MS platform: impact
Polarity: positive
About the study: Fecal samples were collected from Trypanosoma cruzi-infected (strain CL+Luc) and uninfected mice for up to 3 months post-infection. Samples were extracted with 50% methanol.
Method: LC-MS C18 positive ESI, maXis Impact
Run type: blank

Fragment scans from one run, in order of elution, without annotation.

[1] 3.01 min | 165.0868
84.9666:999 / 95.0159:664 / 102.9747:201 / 86.0108:190 / 120.9834:176 / 104.0203:152 / 114.0426:143 / 85.0011:108 / 120.0827:88 / 142.9861:79 / 124.0908:77 / 134.9821:77 / 117.0109:75 / 96.0132:71 / 122.0259:71 / 100.0344:68 / 150.9788:68 / 152.9963:68 / 156.0359:66 / 144.0030:60 / 147.1229:60 / 162.0123:60 / 77.0046:57 / 132.9690:57 / 92.9930:53 / 97.0547:53 / 99.0089:53 / 134.0044:53

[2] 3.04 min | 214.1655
79.0289:999 / 84.9661:529 / 77.0122:306 / 102.9775:163 / 155.1286:147 / 99.0684:139 / 191.1520:135 / 131.0915:133 / 75.0350:123 / 120.9867:112 / 93.0426:94 / 97.0395:88 / 80.0256:78 / 95.0377:76 / 196.9111:76 / 77.0464:74 / 117.0803:74 / 105.0774:69 / 171.1269:69 / 118.0835:67 / 76.0369:65 / 81.0032:65 / 81.0232:65 / 95.0722:61 / 133.0443:61 / 96.9919:59 / 176.9381:55 / 187.9424:55

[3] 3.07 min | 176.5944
95.0156:999 / 86.0109:464 / 151.0780:237 / 77.0046:208 / 142.0702:175 / 152.9927:127 / 167.0091:116 / 102.0234:113 / 116.9748:103 / 96.0170:101 / 150.9794:88 / 133.0710:76 / 168.9886:74 / 104.0154:62 / 115.0570:62 / 132.9641:62 / 134.9861:61 / 124.9582:59 / 98.0166:56 / 123.0472:56 / 84.9667:54 / 87.0119:53 / 159.0220:52 / 79.0258:48 / 114.9932:48 / 128.0643:47 / 148.9973:45 / 173.0353:45

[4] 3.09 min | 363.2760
171.0181:999 / 137.0154:393 / 121.0184:258 / 153.0071:255 / 155.0265:211 / 206.2433:129 / 122.9994:123 / 139.0089:123 / 173.9982:105 / 281.9018:105 / 156.9998:100 / 334.3530:100 / 157.0216:97 / 265.1148:97 / 95.0895:94 / 154.0025:94 / 304.8852:94 / 139.0259:91 / 189.0313:91 / 248.9182:91 / 221.9364:88 / 104.9876:85 / 277.0882:85 / 303.1897:85 / 260.9402:82 / 194.9422:79 / 321.8911:79 / 226.9234:76

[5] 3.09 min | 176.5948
95.0162:999 / 151.0755:375 / 86.0124:371 / 142.0720:276 / 77.0047:155 / 116.9724:148 / 171.0065:125 / 96.0157:124 / 152.9957:102 / 150.9784:89 / 98.0175:82 / 94.0108:80 / 141.0099:79 / 130.0554:78 / 102.0246:77 / 124.0632:74 / 173.0347:70 / 133.0689:69 / 79.0316:66 / 159.0172:64 / 87.0053:62 / 160.0825:60 / 134.9837:58 / 132.9675:56 / 100.9413:53 / 125.0745:53 / 103.0122:50 / 104.0205:46

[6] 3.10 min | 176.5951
95.0155:999 / 86.0105:464 / 104.0200:281 / 151.0762:260 / 142.0730:108 / 102.0236:103 / 152.9913:98 / 133.0669:94 / 79.0288:92 / 94.0069:87 / 77.0044:84 / 130.0549:78 / 173.0382:78 / 171.0050:77 / 168.9862:74 / 93.0196:70 / 150.9801:70 / 96.0135:67 / 154.0276:59 / 155.0228:57 / 159.0197:50 / 111.0268:48 / 132.9719:47 / 149.0207:42 / 114.9576:41 / 134.9632:41 / 98.9820:40 / 137.0606:40

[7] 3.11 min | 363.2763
171.0201:999 / 137.0148:280 / 153.0090:218 / 121.0217:209 / 155.0253:206 / 166.9917:141 / 93.1021:109 / 128.9759:103 / 187.0020:103 / 245.9245:100 / 339.2296:100 / 252.9187:82 / 341.0500:82 / 323.8709:80 / 174.9966:77 / 251.1475:77 / 82.9502:74 / 157.0009:74 / 158.9342:74 / 156.0289:71 / 174.9616:71 / 341.2476:71 / 154.9959:68 / 249.1419:68 / 271.8950:65 / 138.0123:62 / 199.0011:62 / 276.1038:62

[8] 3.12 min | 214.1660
79.0282:999 / 95.0236:229 / 84.9671:177 / 102.9768:137 / 93.0460:99 / 77.0128:98 / 97.0520:74 / 75.0363:73 / 131.0956:65 / 103.0669:63 / 77.0488:62 / 117.0785:62 / 120.9841:56 / 107.0575:55 / 81.0112:47 / 193.9422:43 / 97.0318:42 / 99.0715:41 / 120.0537:40 / 105.0462:38 / 130.9741:36 / 125.9928:35 / 168.9265:31 / 100.9580:29 / 121.0704:29 / 167.9725:29 / 174.1474:28 / 79.0629:26

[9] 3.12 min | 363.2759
171.0204:999 / 155.0239:628 / 153.0081:341 / 121.0215:232 / 93.0432:208 / 137.0149:190 / 138.9922:175 / 156.9978:130 / 338.9031:127 / 171.1494:118 / 300.8839:112 / 172.0214:106 / 157.0185:103 / 245.1180:103 / 329.9050:103 / 138.0118:100 / 292.0515:97 / 305.3764:97 / 321.3936:97 / 111.0541:94 / 132.9587:94 / 240.9348:94 / 314.8784:94 / 332.8573:91 / 145.9393:87 / 294.3578:85 / 180.9865:81 / 183.9758:78

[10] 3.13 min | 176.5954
95.0156:999 / 86.0123:254 / 96.0136:133 / 134.9851:118 / 151.0764:118 / 104.0191:98 / 77.0050:91 / 159.0199:85 / 172.9745:60 / 79.0267:59 / 132.9670:59 / 121.0494:58 / 171.0048:42 / 81.0143:39 / 168.9857:38 / 167.0147:33 / 123.0264:31 / 150.9830:31 / 152.9953:31 / 167.0411:31 / 97.0114:28 / 160.0773:28 / 141.0052:27 / 155.0159:27 / 93.0193:27 / 142.0704:27 / 156.0253:26 / 120.0901:25

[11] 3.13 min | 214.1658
79.0284:999 / 84.9676:303 / 77.0127:158 / 75.0343:151 / 95.0230:120 / 77.0503:119 / 102.9764:119 / 93.0439:94 / 191.1550:88 / 117.0782:81 / 97.0368:80 / 80.0287:57 / 86.0137:55 / 130.9413:49 / 97.0562:47 / 113.0331:47 / 113.0859:44 / 129.0831:43 / 155.1356:36 / 89.0501:35 / 105.0640:35 / 192.1517:35 / 121.0476:32 / 131.0451:32 / 149.9926:32 / 135.0823:30 / 200.9783:30 / 81.0753:29

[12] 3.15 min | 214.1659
79.0281:999 / 84.9657:559 / 77.0128:204 / 93.0441:172 / 75.0346:149 / 95.0210:125 / 173.1417:111 / 101.0481:105 / 102.9758:105 / 131.0966:103 / 96.0214:81 / 144.0036:81 / 115.0234:79 / 106.0416:77 / 193.9583:73 / 97.0385:69 / 118.0824:69 / 191.1502:61 / 97.0549:57 / 81.0052:55 / 107.0614:55 / 125.9801:55 / 145.9861:54 / 155.1272:54 / 166.9606:54 / 174.1450:54 / 176.9850:54 / 113.0801:50

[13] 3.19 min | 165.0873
84.9671:999 / 86.0123:234 / 95.0147:200 / 102.9770:189 / 116.9753:141 / 120.9853:110 / 133.9851:104 / 102.0220:99 / 130.0523:90 / 106.0015:85 / 151.0730:82 / 123.0466:79 / 125.9941:79 / 159.0240:79 / 111.0535:76 / 142.0112:73 / 138.9983:68 / 97.9981:65 / 150.9765:65 / 74.9818:62 / 79.0274:62 / 79.0598:56 / 134.9826:56 / 107.0653:54 / 132.9828:51 / 108.9651:48

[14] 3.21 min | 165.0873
84.9664:999 / 95.0146:641 / 104.0224:147 / 142.9908:145 / 120.9887:131 / 103.0130:110 / 102.9797:94 / 79.0281:84 / 133.9823:78 / 102.0277:70 / 107.9531:66 / 112.0187:66 / 151.0764:66 / 153.9986:66 / 125.9947:63 / 150.9796:61 / 122.1033:53 / 123.0517:53 / 96.0142:51 / 121.9713:51 / 88.9989:47 / 89.9671:47 / 107.0652:47 / 149.0009:47 / 129.0248:45 / 81.0743:43 / 97.9965:41 / 83.0930:39

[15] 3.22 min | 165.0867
84.9674:999 / 120.0848:192 / 125.9882:108 / 124.0906:97 / 109.0257:95 / 116.0387:82 / 95.0163:74 / 102.9713:64 / 124.9795:64 / 140.9514:61 / 120.9922:59 / 138.9956:56 / 132.9099:33

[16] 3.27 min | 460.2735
119.0919:999 / 107.0923:529 / 415.2107:176 / 135.0860:155 / 91.0607:130 / 120.0950:130 / 129.0585:65 / 329.8998:52 / 285.0845:49 / 85.0391:48 / 287.2284:48 / 157.0182:47 / 271.8955:47 / 108.0984:45 / 133.1064:42 / 191.0187:42 / 255.9012:42 / 111.0470:40 / 161.0128:40 / 306.8981:40 / 129.1447:38 / 329.1984:38 / 341.3027:38 / 147.0707:37 / 420.8031:37 / 83.0555:35 / 103.0573:35 / 458.2768:35

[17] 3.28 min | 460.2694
119.0908:999 / 107.0921:550 / 135.0867:208 / 119.0695:117 / 85.0350:95 / 120.0975:75 / 91.0614:68 / 83.0565:54 / 343.1454:46 / 134.9145:41 / 297.9120:40 / 352.8659:40 / 133.0673:38 / 171.0872:38 / 132.9807:37 / 170.1187:36 / 434.8419:35 / 109.0733:34 / 261.9235:34 / 365.8711:32 / 99.0533:31 / 111.0454:31 / 281.1422:31 / 298.0161:31 / 328.8909:31 / 269.9255:30 / 342.8611:30 / 349.9498:30

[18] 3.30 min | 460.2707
119.0911:999 / 107.0924:320 / 135.0850:294 / 120.0951:114 / 108.0943:95 / 91.0629:77 / 83.0581:69 / 311.8325:69 / 415.2161:67 / 79.0621:66 / 136.0842:66 / 147.0714:51 / 384.9631:51 / 347.8511:49 / 116.9982:47 / 205.9593:47 / 324.8893:45 / 91.0431:44 / 246.1583:44 / 345.8513:44 / 364.2004:44 / 129.0616:43 / 215.0725:43 / 263.1375:43 / 390.7929:43 / 400.8279:43 / 423.8745:41 / 103.0476:40

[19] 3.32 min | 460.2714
119.0919:999 / 107.0902:298 / 120.0949:225 / 135.0847:209 / 91.0629:188 / 260.0345:92 / 441.8757:89 / 294.8795:85 / 83.0551:82 / 288.9823:80 / 392.8267:78 / 338.9965:76 / 86.9393:73 / 258.9128:69 / 79.0588:66 / 387.8211:66 / 104.0685:64 / 327.8438:64 / 99.0585:62 / 327.9117:62 / 109.0695:60 / 248.9406:60 / 303.8672:60 / 425.9244:60 / 134.9767:57 / 406.3198:57 / 415.2092:57 / 410.9165:55

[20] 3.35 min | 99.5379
97.0164:999 / 74.9447:251 / 88.0317:225 / 96.0148:206 / 89.0088:120 / 88.0097:112 / 90.9513:105 / 84.9498:79 / 96.0339:79 / 81.9693:67

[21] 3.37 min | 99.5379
97.0171:999 / 88.0320:492 / 88.0124:363 / 79.0053:204

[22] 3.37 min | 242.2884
242.2859:999 / 118.0186:97 / 168.0107:97 / 197.9917:97 / 186.9813:94 / 85.1097:88 / 129.0326:88 / 239.9456:76 / 152.9590:73 / 186.0728:73 / 121.0169:61 / 194.9129:61 / 202.9032:61 / 194.9498:58 / 172.9553:54 / 123.0703:36

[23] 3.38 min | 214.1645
84.9667:999 / 79.0262:239 / 194.9528:168 / 131.0945:135 / 81.0232:126 / 86.9603:123 / 116.9855:96 / 105.0746:87 / 200.9559:84 / 117.0788:78 / 152.9910:78 / 120.9894:72 / 94.0482:69 / 128.0098:69 / 135.9987:69 / 156.0870:69 / 125.9898:66 / 138.9891:66 / 95.0233:63 / 156.8905:63 / 169.9430:57 / 113.0743:54 / 156.1368:42

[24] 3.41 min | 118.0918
118.0936:999 / 94.9519:242 / 76.9396:152 / 104.9425:97 / 114.9961:97 / 105.0500:91 / 93.9621:84 / 74.9489:81 / 95.0559:78 / 78.9914:74 / 112.9561:61 / 92.0661:45

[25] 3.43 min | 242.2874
242.2868:999 / 85.1100:289 / 228.1374:189 / 238.9327:128 / 123.1238:112 / 156.9834:108 / 221.9297:108 / 184.8869:104 / 170.9803:84 / 194.0827:84 / 143.0101:80 / 192.9172:80 / 84.9691:72 / 174.9033:72 / 222.0110:52 / 176.9361:44

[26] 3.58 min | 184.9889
116.9763:999 / 126.9731:346 / 118.9763:331 / 172.9735:277 / 119.9758:257 / 117.9860:203 / 113.9683:183 / 81.0430:178 / 135.9804:173 / 142.9632:168 / 101.9557:163 / 133.9774:163 / 136.9834:129 / 161.9759:124 / 91.9416:114 / 97.9615:114 / 148.9693:104 / 84.9671:99 / 115.9563:94 / 169.9718:94 / 174.9789:94 / 115.0128:89 / 102.9566:84 / 128.9408:64 / 95.0123:54

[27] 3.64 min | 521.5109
98.9917:999 / 88.0461:485 / 95.0902:347 / 109.1077:220 / 341.3091:198 / 81.0765:191 / 337.2746:189 / 79.0626:182 / 173.0261:141 / 393.8181:131 / 97.1094:129 / 475.2392:124 / 93.0767:120 / 352.2925:117 / 184.0741:110 / 339.2962:110 / 340.2888:108 / 123.1226:98 / 105.0746:96 / 210.9700:96 / 155.0094:93 / 519.3455:91 / 440.8604:88 / 105.0559:84 / 196.0437:84 / 337.3495:84 / 147.1321:81 / 426.8205:81

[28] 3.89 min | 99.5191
97.0190:999 / 88.0105:882 / 78.9907:221 / 87.0129:208 / 74.9440:184 / 88.0332:153 / 92.9587:129 / 75.9539:116

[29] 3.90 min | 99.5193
97.0175:999 / 88.0124:350 / 98.0154:257 / 96.8876:237 / 97.0342:187 / 87.0091:159 / 84.9526:113 / 77.0218:109 / 82.0212:47

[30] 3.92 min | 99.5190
97.0152:999 / 98.0114:257 / 80.0057:184 / 79.0247:155 / 87.9968:136 / 90.9568:102 / 74.9453:97 / 92.9558:97

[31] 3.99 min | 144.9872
121.9715:999 / 97.0151:258 / 84.9701:249 / 131.9680:244 / 142.9922:235 / 118.9741:188 / 116.9865:160 / 85.9493:150 / 99.0128:136 / 80.9448:98 / 120.9867:89 / 122.0374:52

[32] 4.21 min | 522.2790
98.9914:999 / 88.0457:645 / 339.2913:398 / 93.0761:278 / 81.0777:261 / 337.2797:253 / 95.0919:239 / 340.2962:231 / 83.0887:203 / 85.1078:150 / 79.0651:147 / 341.3024:147 / 173.0228:145 / 155.0119:125 / 149.1371:120 / 293.1353:114 / 338.2826:111 / 112.1310:103 / 180.9531:103 / 83.0589:100 / 185.0721:97 / 265.0026:86 / 350.2738:86 / 190.9641:81 / 105.0547:78 / 265.2632:78 / 267.9217:78 / 464.7408:78

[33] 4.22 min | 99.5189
97.0166:999 / 92.9546:493 / 86.0260:284 / 98.0085:236 / 74.9457:187

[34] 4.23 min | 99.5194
97.0158:999 / 98.0140:456 / 88.0305:181 / 92.9553:152 / 94.9505:120 / 86.0075:97 / 79.0245:87 / 88.0117:81 / 75.9519:74 / 74.9400:71 / 89.0046:71

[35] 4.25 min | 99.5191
97.0173:999 / 98.0124:241 / 74.9461:219 / 75.9432:197 / 88.0099:126 / 76.9403:111 / 92.9345:97 / 89.0099:93

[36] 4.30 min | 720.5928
184.0779:999 / 86.1043:201 / 125.0052:177 / 185.0795:47

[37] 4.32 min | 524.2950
88.0454:999 / 98.9907:799 / 337.2757:383 / 341.3103:364 / 95.0921:320 / 339.2958:305 / 155.0160:298 / 173.0253:257 / 117.0018:195 / 83.0935:154 / 81.0765:149 / 184.0774:134 / 97.1075:122 / 340.3003:98 / 248.0821:95 / 86.0645:90 / 107.0907:90 / 125.0029:90 / 93.0744:81 / 105.0790:73 / 247.0685:73 / 122.1139:71 / 342.3060:71 / 96.0930:68 / 172.9514:68 / 187.0435:68 / 174.0281:66 / 371.2188:66

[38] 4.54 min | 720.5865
184.0778:999 / 125.0069:161 / 86.1041:147 / 185.0816:62 / 87.1047:21

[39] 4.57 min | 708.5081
495.2701:999 / 439.2040:919 / 184.0777:915 / 327.0781:539 / 607.3942:487 / 551.3304:454 / 383.1419:407 / 251.0459:336 / 663.4524:289 / 608.4057:277 / 147.1204:237 / 384.1436:235 / 496.2744:230 / 440.2116:209 / 125.0071:200 / 107.0922:174 / 552.3339:172 / 86.1040:157 / 185.0795:150 / 307.1283:110 / 129.0794:94 / 497.2635:87 / 664.4497:87 / 184.1952:80 / 479.4120:80 / 253.0733:73 / 328.0705:73 / 495.0087:68

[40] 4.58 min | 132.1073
97.0154:999 / 98.0123:959 / 115.9681:570 / 106.0211:470 / 107.0173:303 / 89.0110:262 / 99.0112:203 / 107.0021:203 / 120.9755:190 / 92.9567:176 / 86.1053:172 / 115.9437:172 / 116.9736:172 / 97.1049:163 / 101.0137:145 / 118.9749:118 / 91.9672:113 / 126.9714:108 / 110.9633:95 / 117.9623:95 / 117.9496:86

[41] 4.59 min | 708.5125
495.2682:999 / 184.0760:673 / 383.1391:642 / 327.0761:632 / 551.3288:515 / 439.2055:375 / 607.3965:370 / 251.0497:279 / 86.1038:246 / 663.4576:243 / 384.1395:241 / 147.1215:238 / 439.1746:207 / 440.2039:194 / 252.0494:192 / 328.0813:184 / 608.3900:173 / 133.1093:148 / 552.3322:143 / 79.0612:141 / 125.0079:136 / 104.1150:119 / 307.1122:119 / 496.2648:109 / 91.0615:88 / 184.0132:80 / 81.0750:71 / 87.1067:70

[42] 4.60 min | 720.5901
184.0775:999 / 86.1039:345 / 125.0055:332 / 185.0798:68 / 143.0158:22

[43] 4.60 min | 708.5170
495.2668:999 / 184.0782:916 / 383.1404:851 / 327.0839:694 / 439.2013:580 / 551.3276:550 / 251.0527:427 / 607.3943:394 / 663.4514:324 / 147.1220:241 / 440.2203:214 / 608.3972:214 / 708.5170:212 / 384.1445:206 / 496.2745:206 / 664.4593:174 / 125.0035:154 / 86.1029:152 / 91.0602:142 / 552.3509:135 / 328.0793:107 / 105.0564:89 / 184.0532:87 / 185.0786:85 / 706.5093:83 / 143.0059:73 / 181.0475:73 / 122.0672:65

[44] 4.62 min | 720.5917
184.0778:999 / 86.1036:282 / 125.0061:206 / 720.5874:62 / 185.0818:27 / 685.4401:21

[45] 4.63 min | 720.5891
184.0775:999 / 86.1036:268 / 125.0059:251 / 720.5904:59 / 104.1131:53 / 185.0797:39 / 79.0640:25

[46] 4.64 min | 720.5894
184.0779:999 / 86.1038:354 / 125.0057:203 / 185.0820:46 / 104.1146:32 / 720.5880:26

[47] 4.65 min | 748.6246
184.0777:999 / 86.1040:215 / 125.0054:170 / 185.0797:85 / 87.1062:21

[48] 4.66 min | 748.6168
184.0774:999 / 86.1033:272 / 125.0048:240 / 185.0802:55 / 104.1135:37 / 748.6279:22

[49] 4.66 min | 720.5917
184.0777:999 / 125.0059:163 / 86.1028:161 / 185.0833:46 / 98.9908:43 / 81.0781:28 / 143.0170:27 / 104.1131:22

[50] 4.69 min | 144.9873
121.9705:999 / 123.9673:201 / 131.9660:149 / 80.9513:116 / 123.9315:61 / 116.9823:58 / 133.9698:52

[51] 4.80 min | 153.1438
153.1432:999 / 124.0946:120 / 111.0820:102 / 111.0974:85 / 96.0815:51
